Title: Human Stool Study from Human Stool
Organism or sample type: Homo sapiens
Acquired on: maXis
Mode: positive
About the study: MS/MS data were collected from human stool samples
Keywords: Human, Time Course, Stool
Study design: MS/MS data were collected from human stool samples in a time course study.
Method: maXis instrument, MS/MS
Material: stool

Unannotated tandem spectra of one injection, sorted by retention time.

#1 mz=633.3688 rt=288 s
over 50%:
133.086 / 343.164 / 630.336 / 630.834
10 to 50%:
111.043 / 155.068 / 156.082 / 166.085 / 180.102 / 195.121 / 215.137 / 217.117 / 243.121 / 245.162 / 283.163 / 287.140 / 305.183 / 344.168 / 375.211 / 510.224 / 631.325 / 631.837

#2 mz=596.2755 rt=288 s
over 50%:
292.096
10 to 50%:
133.083 / 136.075 / 180.101 / 274.087 / 293.100 / 345.180 / 470.183 / 470.260 / 472.243
up to 10%:
120.082 / 139.039 / 159.091 / 168.101 / 181.102 / 214.067 / 294.097 / 299.091 / 305.191 / 435.139 / 471.190 / 594.357

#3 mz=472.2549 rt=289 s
over 50%:
347.171
10 to 50%:
133.086 / 177.110 / 348.175 / 472.258
up to 10%:
102.068 / 124.081 / 146.093 / 155.098 / 168.079 / 180.100 / 182.092 / 187.121 / 288.157 / 291.073 / 301.165 / 302.166 / 303.174 / 309.082 / 329.153 / 349.178 / 454.250

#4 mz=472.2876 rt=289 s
over 50%:
133.086 / 347.171
10 to 50%:
102.067 / 124.079 / 155.098 / 164.084 / 177.112 / 180.101 / 182.091 / 301.169 / 302.172 / 309.084 / 348.176
up to 10%:
111.075 / 134.090 / 146.093 / 148.077 / 168.076 / 170.094 / 291.076 / 303.171 / 329.161

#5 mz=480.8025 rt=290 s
over 50%:
133.086 / 177.112
10 to 50%:
102.067 / 111.074 / 134.089 / 144.078 / 146.092 / 155.099 / 166.087 / 180.101 / 442.109
up to 10%:
110.069 / 120.081 / 124.081 / 126.092 / 135.105 / 199.091 / 221.138 / 236.118 / 391.200 / 435.202 / 479.238

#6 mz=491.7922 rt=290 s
over 50%:
133.086 / 177.112 / 180.101
10 to 50%:
102.067 / 120.081 / 124.077 / 126.091 / 136.073 / 144.075 / 166.088 / 167.086 / 182.075 / 188.105 / 221.136 / 227.120 / 229.154 / 233.066 / 233.161 / 262.127 / 277.105 / 331.165 / 469.760

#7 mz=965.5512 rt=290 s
over 50%:
965.552
up to 10%:
117.095 / 133.087 / 137.057 / 141.055 / 147.113 / 155.071 / 166.082 / 168.102 / 173.083 / 177.115 / 191.090 / 205.099 / 305.179 / 528.319 / 607.307 / 632.394 / 961.540 / 961.604 / 962.529 / 962.597 / 963.432

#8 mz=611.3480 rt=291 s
over 50%:
345.182 / 470.267 / 486.260 / 611.345
10 to 50%:
133.086 / 166.086 / 346.184 / 471.270 / 487.261
up to 10%:
124.076 / 142.086 / 155.069 / 180.101 / 285.160 / 319.162 / 343.167 / 344.173 / 347.189 / 472.271 / 484.244 / 488.264 / 609.331

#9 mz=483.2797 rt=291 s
over 50%:
133.085 / 177.113 / 178.086 / 180.101
10 to 50%:
102.069 / 107.082 / 120.083 / 136.078 / 146.094 / 155.095 / 156.078 / 166.085 / 181.049 / 181.103 / 193.103 / 194.083 / 195.111 / 221.135 / 256.093 / 323.134 / 360.174 / 480.194

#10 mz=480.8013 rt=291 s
over 50%:
180.101
10 to 50%:
120.081 / 133.086 / 146.099 / 168.104 / 173.130 / 177.113 / 181.105 / 188.091 / 188.112 / 192.101 / 195.116 / 201.122 / 207.114 / 252.122 / 259.092 / 308.114 / 442.104 / 443.110 / 478.268 / 479.163 / 479.226

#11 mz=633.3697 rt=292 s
over 50%:
343.166
10 to 50%:
133.087 / 177.110 / 344.171
up to 10%:
111.044 / 113.059 / 137.060 / 155.070 / 175.095 / 180.102 / 199.100 / 243.121 / 283.172 / 313.158 / 331.176 / 345.176 / 467.242 / 510.227 / 511.232 / 512.236 / 630.830 / 631.339

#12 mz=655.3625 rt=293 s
over 50%:
655.355
10 to 50%:
133.086 / 177.112 / 180.101 / 217.102 / 437.238 / 652.348 / 652.847 / 653.350
up to 10%:
111.044 / 137.061 / 195.122 / 221.140 / 243.121 / 261.130 / 287.146 / 305.159 / 305.192 / 349.184 / 393.199 / 482.269 / 653.847

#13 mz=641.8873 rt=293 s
over 50%:
133.086 / 177.113 / 180.101 / 345.175
10 to 50%:
113.060 / 155.067 / 239.150 / 242.156 / 255.157 / 261.131 / 287.150 / 303.132 / 303.171 / 305.160 / 310.688 / 343.168 / 344.169 / 348.155 / 437.236 / 525.287 / 610.328 / 640.231

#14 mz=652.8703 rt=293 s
over 50%:
133.086 / 177.111 / 180.101
10 to 50%:
111.045 / 137.059 / 144.077 / 155.071 / 166.086 / 217.104 / 243.121 / 261.131 / 287.145 / 305.161 / 349.183 / 393.212 / 437.234 / 464.222 / 478.192 / 481.271 / 525.283 / 609.318 / 630.335

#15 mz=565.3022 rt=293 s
over 50%:
262.086 / 271.143 / 272.150
10 to 50%:
120.079 / 166.089 / 180.102 / 181.103 / 260.120 / 273.153 / 345.178 / 395.206 / 397.239 / 440.213 / 441.219 / 442.235 / 470.266 / 565.304
up to 10%:
133.090 / 254.098 / 263.109 / 265.116 / 378.151

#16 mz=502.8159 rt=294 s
over 50%:
133.086 / 177.112
10 to 50%:
102.068 / 124.079 / 144.077 / 155.098 / 168.105 / 180.100 / 210.087 / 221.138 / 500.276 / 501.274
up to 10%:
111.071 / 122.062 / 131.071 / 134.091 / 146.092 / 164.078 / 166.090 / 178.114 / 188.106 / 375.190

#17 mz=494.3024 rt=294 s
over 50%:
133.086
10 to 50%:
102.068 / 111.074 / 120.080 / 124.080 / 134.091 / 146.093 / 155.099 / 168.102 / 177.111 / 180.099 / 194.081
up to 10%:
89.058 / 126.090 / 164.105 / 166.088 / 181.103 / 195.117 / 202.074 / 221.127 / 224.058 / 369.146

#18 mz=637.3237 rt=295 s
over 50%:
344.176
10 to 50%:
343.166 / 345.177 / 469.258 / 512.240 / 637.327
up to 10%:
271.143 / 329.150 / 344.781 / 346.179 / 468.251 / 470.263 / 471.265 / 513.244 / 514.247

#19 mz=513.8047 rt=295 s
over 50%:
133.086 / 177.112 / 180.102
10 to 50%:
102.067 / 120.078 / 137.059 / 144.076 / 156.080 / 166.089 / 168.101 / 221.137 / 224.097 / 229.153 / 233.069 / 251.081 / 287.144 / 317.158 / 344.168 / 375.206 / 391.190 / 511.258 / 512.208

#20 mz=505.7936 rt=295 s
over 50%:
133.086 / 144.079 / 177.112 / 180.102
10 to 50%:
120.081 / 124.078 / 126.091 / 134.090 / 146.060 / 146.094 / 150.089 / 166.086 / 168.101 / 200.036 / 201.070 / 201.126 / 203.145 / 235.109 / 302.159 / 312.138 / 384.179 / 435.209

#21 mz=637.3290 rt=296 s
over 50%:
344.176
10 to 50%:
343.167 / 345.177 / 469.258 / 512.241 / 637.326
up to 10%:
271.145 / 285.159 / 329.149 / 344.782 / 346.178 / 396.227 / 468.249 / 470.262 / 471.264 / 513.244

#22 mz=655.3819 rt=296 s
over 50%:
133.086
10 to 50%:
111.046 / 113.059 / 137.061 / 155.071 / 156.073 / 175.095 / 177.111 / 180.101 / 199.098 / 221.134 / 243.123 / 287.146 / 331.178 / 456.212 / 637.314 / 652.851 / 653.356
up to 10%:
131.069 / 134.089 / 265.168 / 652.331

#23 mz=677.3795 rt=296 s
over 50%:
133.086 / 674.355 / 674.855 / 675.354
10 to 50%:
120.079 / 155.070 / 166.087 / 177.113 / 180.102 / 199.096 / 261.133 / 287.149 / 305.162 / 349.183 / 393.211 / 437.236 / 438.248 / 481.266 / 482.267 / 525.285 / 569.323 / 675.853

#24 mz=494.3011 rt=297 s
over 50%:
180.101 / 184.073
10 to 50%:
102.068 / 120.082 / 127.094 / 133.086 / 137.062 / 144.077 / 145.105 / 146.089 / 166.084 / 177.113 / 206.079 / 277.125 / 291.090 / 303.169 / 338.155 / 475.247 / 477.166 / 478.249 / 491.263 / 492.221

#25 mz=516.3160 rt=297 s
over 50%:
133.086
10 to 50%:
102.068 / 124.081 / 146.094 / 155.098 / 177.112 / 226.120
up to 10%:
89.061 / 111.072 / 113.059 / 129.104 / 131.070 / 134.090 / 168.107 / 175.096 / 178.118 / 180.103 / 221.136 / 302.148 / 306.177 / 373.170 / 514.263

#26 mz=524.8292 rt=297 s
over 50%:
133.086 / 177.112
10 to 50%:
102.068 / 124.080 / 144.076 / 155.100 / 166.090 / 180.101 / 221.138
up to 10%:
111.072 / 131.071 / 134.090 / 135.103 / 146.094 / 175.095 / 178.113 / 179.120 / 188.103 / 239.148 / 331.176 / 463.247 / 523.270

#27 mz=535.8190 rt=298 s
over 50%:
133.087 / 144.077 / 177.113
10 to 50%:
102.068 / 155.100 / 166.090 / 175.097 / 180.103 / 221.139 / 240.104 / 262.128 / 265.168 / 277.096
up to 10%:
124.080 / 131.070 / 134.090 / 168.103 / 178.113 / 218.094 / 232.074 / 233.068 / 375.195

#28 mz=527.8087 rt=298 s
over 50%:
133.086 / 177.112
10 to 50%:
102.068 / 124.082 / 144.077 / 166.089 / 180.101 / 185.127 / 221.138
up to 10%:
134.090 / 146.093 / 155.097 / 157.134 / 175.095 / 178.117 / 181.103 / 188.104 / 229.154 / 243.119 / 265.166 / 284.195 / 331.171

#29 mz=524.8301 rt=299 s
over 50%:
133.086 / 177.113
10 to 50%:
102.068 / 120.080 / 124.081 / 131.074 / 144.074 / 146.092 / 155.099 / 157.132 / 180.103 / 185.129 / 188.103 / 199.127 / 221.138
up to 10%:
134.090 / 166.090 / 168.103 / 199.091 / 213.160 / 233.165 / 245.188

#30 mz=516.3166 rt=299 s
over 50%:
133.087 / 180.102
10 to 50%:
102.069 / 111.073 / 124.081 / 146.096 / 155.099 / 168.107 / 177.113 / 181.105 / 216.079 / 229.153 / 357.180 / 389.150 / 390.212 / 514.294
up to 10%:
173.129 / 198.067 / 211.108 / 214.058 / 389.203 / 409.307

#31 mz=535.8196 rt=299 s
over 50%:
180.102
10 to 50%:
110.074 / 117.088 / 133.087 / 144.076 / 147.077 / 166.086 / 168.102 / 175.098 / 177.112 / 181.105 / 188.103 / 208.101 / 221.135 / 232.079 / 233.073 / 255.132 / 304.163 / 334.883 / 341.199 / 375.193 / 533.259

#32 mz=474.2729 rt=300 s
over 50%:
182.093
10 to 50%:
136.087 / 346.184 / 471.270
up to 10%:
124.080 / 126.092 / 150.089 / 166.087 / 167.090 / 168.102 / 169.103 / 170.093 / 180.061 / 180.103 / 181.104 / 183.096 / 293.188 / 345.181 / 347.121 / 347.185 / 472.279 / 474.272

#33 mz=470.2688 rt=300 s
over 50%:
345.184
10 to 50%:
166.087 / 180.102 / 344.174 / 346.186 / 470.267
up to 10%:
110.072 / 124.077 / 126.093 / 152.072 / 156.078 / 167.093 / 178.087 / 182.095 / 271.145 / 272.153 / 285.162 / 286.165 / 303.173 / 346.131 / 347.186 / 468.308

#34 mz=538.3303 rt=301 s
over 50%:
102.069 / 133.087
10 to 50%:
124.081 / 146.094 / 155.101 / 177.113 / 180.103
up to 10%:
111.075 / 115.077 / 117.093 / 120.080 / 126.092 / 130.064 / 131.072 / 134.090 / 168.106 / 175.097 / 178.117 / 221.138 / 232.078 / 265.164 / 317.145

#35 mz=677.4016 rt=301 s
over 50%:
133.087
10 to 50%:
131.071 / 155.069 / 166.087 / 168.101 / 177.113 / 180.102 / 181.053 / 226.124 / 243.119 / 287.151 / 303.165 / 312.141 / 416.217 / 430.204 / 431.190 / 674.367
up to 10%:
110.073 / 175.097 / 221.139 / 371.218 / 377.118

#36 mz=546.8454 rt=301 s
over 50%:
133.087 / 177.113
10 to 50%:
102.068 / 124.082 / 144.078 / 155.099 / 166.091 / 221.140 / 240.106
up to 10%:
111.074 / 131.071 / 134.091 / 146.095 / 175.096 / 178.117 / 180.104 / 188.103 / 199.126 / 210.117 / 265.166 / 479.247 / 530.292

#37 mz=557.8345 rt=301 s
over 50%:
133.087 / 144.078 / 166.091 / 177.113
10 to 50%:
102.068 / 146.094 / 155.099 / 175.097 / 178.116 / 180.103 / 188.105 / 221.140
up to 10%:
124.082 / 131.071 / 134.090 / 199.128 / 210.117 / 218.102 / 233.070 / 265.163 / 277.095 / 331.178

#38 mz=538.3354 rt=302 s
over 50%:
133.087
10 to 50%:
102.068 / 124.082 / 146.095 / 155.101 / 177.114 / 180.103
up to 10%:
111.075 / 115.074 / 121.087 / 131.072 / 134.090 / 144.075 / 164.104 / 166.089 / 168.108 / 178.087 / 178.118 / 221.139 / 232.076 / 283.183 / 363.244

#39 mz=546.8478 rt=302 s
over 50%:
133.088 / 177.113
10 to 50%:
102.069 / 124.083 / 144.079 / 155.099 / 166.090 / 180.103 / 221.142 / 240.108 / 530.290
up to 10%:
131.072 / 134.091 / 146.095 / 168.110 / 175.098 / 178.116 / 241.115 / 405.203 / 523.274 / 531.297 / 545.294

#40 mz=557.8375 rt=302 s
over 50%:
133.088 / 144.079
10 to 50%:
102.068 / 166.091 / 177.113 / 180.103 / 188.105 / 199.095 / 221.142 / 419.217 / 435.226
up to 10%:
146.095 / 181.110 / 213.159 / 232.133 / 239.150 / 268.127 / 277.099 / 331.173 / 431.223 / 536.301 / 556.311

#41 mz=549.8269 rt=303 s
over 50%:
133.087 / 177.114
10 to 50%:
102.070 / 124.082 / 134.091 / 144.078 / 146.095 / 155.101 / 166.090 / 178.116 / 180.103 / 221.140 / 530.292
up to 10%:
126.094 / 168.104 / 188.105 / 199.122 / 206.119 / 331.167 / 405.203 / 424.201 / 547.240

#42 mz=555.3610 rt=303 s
over 50%:
133.088 / 166.089 / 177.113 / 180.103
10 to 50%:
102.070 / 120.080 / 126.091 / 144.078 / 185.168 / 188.105 / 215.138 / 221.139 / 225.100 / 229.157 / 234.115 / 265.119 / 293.073 / 309.181 / 323.099 / 328.164 / 432.238 / 435.216

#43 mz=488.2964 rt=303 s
over 50%:
196.111
10 to 50%:
178.100 / 197.113 / 488.297
up to 10%:
110.073 / 160.089 / 166.098 / 168.105 / 179.103 / 180.105 / 181.106 / 184.111 / 185.113 / 198.117 / 293.191 / 345.150

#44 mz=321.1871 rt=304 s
over 50%:
108.083 / 136.078 / 150.094 / 168.105
10 to 50%:
126.094 / 134.099 / 178.088 / 196.099 / 233.169 / 275.182
up to 10%:
109.086 / 122.100 / 132.082 / 137.081 / 151.098 / 169.107 / 179.092 / 194.121 / 197.105 / 261.165 / 276.186 / 303.177

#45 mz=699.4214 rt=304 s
over 50%:
133.089
10 to 50%:
113.062 / 129.104 / 136.077 / 155.072 / 168.102 / 175.103 / 177.115 / 178.093 / 180.106 / 221.140 / 287.146 / 293.194 / 301.151 / 303.171 / 321.185 / 375.209 / 381.213 / 382.171 / 382.220 / 696.334 / 697.366

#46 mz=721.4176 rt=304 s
over 50%:
133.088 / 177.115 / 321.187
10 to 50%:
102.067 / 155.073 / 168.103 / 175.100 / 178.090 / 180.103 / 196.101 / 221.144 / 239.152 / 275.180 / 287.155 / 293.188 / 303.177 / 375.212 / 398.178 / 437.253 / 718.401 / 718.891 / 719.409

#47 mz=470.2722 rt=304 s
over 50%:
345.187
10 to 50%:
166.089 / 346.190 / 470.274
up to 10%:
126.094 / 156.078 / 178.090 / 180.104 / 181.108 / 194.084 / 271.149 / 272.156 / 285.164 / 286.171 / 303.174 / 327.175 / 330.161 / 344.179 / 347.191

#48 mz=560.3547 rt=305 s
over 50%:
102.070 / 133.089
10 to 50%:
124.083 / 146.097 / 155.103 / 177.116
up to 10%:
111.075 / 113.062 / 117.094 / 131.072 / 134.092 / 159.103 / 164.105 / 168.108 / 175.099 / 178.119 / 179.129 / 180.106 / 199.131 / 219.127 / 221.141 / 265.166

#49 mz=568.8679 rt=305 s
over 50%:
133.089 / 177.116
10 to 50%:
102.070 / 124.083 / 144.081 / 146.098 / 155.101 / 166.093 / 221.143
up to 10%:
89.063 / 111.076 / 115.078 / 117.094 / 131.073 / 134.093 / 168.109 / 175.100 / 178.118 / 180.104 / 188.105 / 265.173 / 567.312

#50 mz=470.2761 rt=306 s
over 50%:
345.189
10 to 50%:
346.192 / 470.276
up to 10%:
108.082 / 124.078 / 126.095 / 134.100 / 166.090 / 167.094 / 178.090 / 180.105 / 181.107 / 194.084 / 271.149 / 272.156 / 285.165 / 286.171 / 303.178 / 330.164 / 344.181 / 347.195

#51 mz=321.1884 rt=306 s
over 50%:
108.084 / 136.079 / 150.095 / 168.105
10 to 50%:
126.094 / 151.098 / 178.090 / 196.100 / 233.167
up to 10%:
109.085 / 122.098 / 134.101 / 137.081 / 138.095 / 169.109 / 179.092 / 194.121 / 197.108 / 261.163 / 275.182 / 285.170 / 303.176

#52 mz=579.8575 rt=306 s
over 50%:
133.089 / 177.115
10 to 50%:
102.072 / 124.088 / 131.073 / 134.093 / 144.080 / 166.094 / 168.106 / 180.106 / 188.107 / 199.098 / 221.144 / 232.132
up to 10%:
117.091 / 126.096 / 146.097 / 181.105 / 210.120 / 419.240 / 435.231 / 453.208

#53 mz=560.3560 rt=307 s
over 50%:
102.071 / 133.090
10 to 50%:
124.084 / 137.062 / 155.105 / 168.109 / 177.115 / 180.107 / 221.148 / 557.317 / 557.821 / 558.322
up to 10%:
120.083 / 134.094 / 146.094 / 166.090 / 173.133 / 178.116 / 181.107 / 267.142 / 287.122 / 344.189

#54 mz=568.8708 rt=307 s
over 50%:
133.089 / 177.118
10 to 50%:
102.069 / 120.089 / 124.083 / 144.079 / 146.097 / 155.100 / 166.093 / 168.107 / 175.099 / 178.118 / 180.105 / 199.126 / 221.143 / 263.118 / 265.173 / 331.180
up to 10%:
126.095 / 134.093 / 567.266 / 567.321

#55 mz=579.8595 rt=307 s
over 50%:
133.089 / 177.116
10 to 50%:
102.071 / 124.084 / 146.098 / 155.103 / 180.108 / 221.142
up to 10%:
117.092 / 120.086 / 131.075 / 134.093 / 144.081 / 159.104 / 164.078 / 166.096 / 168.110 / 175.099 / 178.119 / 199.130 / 201.120 / 243.122

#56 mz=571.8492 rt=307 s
over 50%:
133.089 / 144.082 / 177.115 / 180.106
10 to 50%:
102.070 / 134.092 / 135.051 / 155.076 / 166.094 / 168.112 / 178.091 / 178.122 / 188.105 / 210.119 / 263.157 / 268.129 / 279.212 / 281.166 / 287.151 / 488.671 / 523.283 / 569.301

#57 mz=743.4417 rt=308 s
over 50%:
133.090 / 177.116
10 to 50%:
111.048 / 131.073 / 134.092 / 137.066 / 151.101 / 155.074 / 168.106 / 175.102 / 178.121 / 180.107 / 199.099 / 221.143 / 243.127 / 269.146 / 287.152 / 303.178 / 315.094 / 331.181 / 371.244 / 740.422

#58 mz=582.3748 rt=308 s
over 50%:
133.090
10 to 50%:
102.071 / 124.085 / 146.098 / 155.104 / 177.117
up to 10%:
89.065 / 103.073 / 111.077 / 113.063 / 115.080 / 117.096 / 131.075 / 134.094 / 142.098 / 159.106 / 168.113 / 175.101 / 178.121 / 199.132 / 221.144 / 265.171

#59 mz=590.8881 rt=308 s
over 50%:
133.090 / 177.117
10 to 50%:
102.071 / 124.085 / 144.081 / 146.098 / 155.103 / 166.095 / 221.145
up to 10%:
89.063 / 111.077 / 117.094 / 131.073 / 134.094 / 175.102 / 178.121 / 188.108 / 199.132 / 222.150 / 265.174 / 287.155 / 419.238

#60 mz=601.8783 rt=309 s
over 50%:
133.091 / 144.082 / 177.117
10 to 50%:
102.072 / 155.105 / 166.096 / 188.108 / 221.145
up to 10%:
117.094 / 124.084 / 131.076 / 134.094 / 146.099 / 175.102 / 199.128 / 210.126 / 265.171 / 435.237 / 437.252 / 479.259 / 481.273 / 569.337
